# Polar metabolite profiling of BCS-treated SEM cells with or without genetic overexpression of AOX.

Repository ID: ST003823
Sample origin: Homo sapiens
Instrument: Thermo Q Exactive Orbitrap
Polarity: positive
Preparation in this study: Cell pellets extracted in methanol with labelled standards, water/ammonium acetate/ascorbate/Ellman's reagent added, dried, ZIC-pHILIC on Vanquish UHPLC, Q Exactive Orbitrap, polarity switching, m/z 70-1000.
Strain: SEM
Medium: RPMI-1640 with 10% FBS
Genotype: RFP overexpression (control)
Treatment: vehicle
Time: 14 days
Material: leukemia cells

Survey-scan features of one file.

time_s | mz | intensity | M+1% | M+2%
737 | 215.016 | 6.4e5 | 8 | -
737 | 710.357 | 1.6e5 | - | -
737 | 230.989 | 5.7e4 | - | -
737 | 828.919 | 5.0e4 | - | -
737 | 824.090 | 4.4e4 | - | -
738 | 709.928 | 3.3e5 | - | -
738 | 706.219 | 1.6e5 | - | -
738 | 828.585 | 1.3e5 | - | -
738 | 455.022 | 9.0e4 | - | -
738 | 823.757 | 7.9e4 | - | -
738 | 236.997 | 7.0e4 | - | -
738 | 435.977 | 6.3e4 | - | -
740 | 827.916 | 2.3e5 | 127 | -
740 | 710.214 | 2.3e5 | - | -
740 | 993.700 | 1.7e5 | - | -
740 | 993.900 | 1.3e5 | - | -
740 | 709.641 | 1.1e5 | 52 | -
740 | 483.971 | 7.8e4 | - | -
740 | 988.106 | 6.1e4 | - | -
740 | 341.001 | 5.6e4 | - | -
740 | 987.905 | 4.8e4 | - | -
741 | 243.964 | 5.0e5 | 8 | -
741 | 828.083 | 2.9e5 | - | -
741 | 709.784 | 2.8e5 | - | -
741 | 828.418 | 2.1e5 | - | -
741 | 993.499 | 1.8e5 | - | -
741 | 304.022 | 1.8e5 | 19 | 15
741 | 706.362 | 1.3e5 | - | -
741 | 823.589 | 8.8e4 | 94 | -
741 | 259.938 | 8.0e4 | - | -
741 | 499.949 | 6.0e4 | - | -
741 | 830.502 | 5.6e4 | - | -
743 | 710.071 | 2.9e5 | - | -
743 | 319.999 | 2.1e5 | - | -
743 | 345.048 | 1.5e5 | 25 | -
743 | 606.082 | 1.1e5 | - | -
743 | 993.299 | 1.1e5 | 43 | -
743 | 284.990 | 1.1e5 | - | -
743 | 278.973 | 8.8e4 | - | -
743 | 322.032 | 5.9e4 | - | -
